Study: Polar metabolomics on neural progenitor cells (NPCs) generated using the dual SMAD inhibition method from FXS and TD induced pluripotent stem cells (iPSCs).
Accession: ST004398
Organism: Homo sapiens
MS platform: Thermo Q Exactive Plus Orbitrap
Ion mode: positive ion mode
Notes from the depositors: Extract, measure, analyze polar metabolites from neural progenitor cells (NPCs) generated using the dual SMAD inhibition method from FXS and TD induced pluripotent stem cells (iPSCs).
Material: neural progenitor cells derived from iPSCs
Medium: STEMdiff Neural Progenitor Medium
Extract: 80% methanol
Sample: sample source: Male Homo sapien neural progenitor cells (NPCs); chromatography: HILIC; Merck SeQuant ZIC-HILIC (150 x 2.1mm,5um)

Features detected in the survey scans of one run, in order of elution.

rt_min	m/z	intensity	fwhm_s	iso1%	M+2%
7.68	283.050	3.2e5	13	-	-
7.68	442.059	2.8e5	13	-	-
7.68	503.051	2.3e5	11	-	-
7.68	395.047	2.2e5	11	-	-
7.68	96.045	2.1e5	45	-	-
7.68	187.060	2.1e5	17	-	-
7.68	401.158	1.7e5	17	-	-
7.68	389.056	1.6e5	11	-	-
7.68	160.060	1.6e5	14	-	-
7.68	721.054	1.3e5	11	-	-
7.68	344.041	1.2e5	13	-	-
7.68	289.041	1.0e5	13	-	-
7.68	552.060	9.2e4	14	-	-
7.68	605.062	8.9e4	13	-	-
7.68	662.061	6.8e4	11	-	-
7.68	153.091	5.9e4	33	-	-
7.68	553.059	5.8e4	9	-	-
7.68	347.953	5.7e4	10	-	-
7.70	169.050	1.7e5	19	-	-
7.70	320.081	6.2e4	6	-	-
7.70	264.053	5.3e4	9	-	-
7.70	164.115	5.2e4	16	-	-
7.70	142.061	4.8e4	6	-	-
7.70	121.029	4.7e4	9	-	-
7.70	292.785	4.3e4	13	-	-
7.73	301.074	6.2e5	9	-	-
7.73	292.103	5.1e5	10	-	-
7.73	180.087	4.1e5	7	-	-
7.73	97.029	4.1e5	11	-	-
7.73	223.081	3.8e5	17	-	-
7.73	380.048	3.1e5	9	-	-
7.73	191.103	3.0e5	11	-	-
7.73	85.029	2.5e5	10	-	-
7.73	386.146	2.4e5	4	-	-
7.73	156.984	2.2e5	27	-	-
7.73	258.118	2.1e5	17	-	-
7.73	240.109	1.8e5	26	-	-
7.73	194.010	1.7e5	21	-	-
7.73	196.007	1.5e5	23	-	-
7.73	295.096	1.1e5	7	-	-
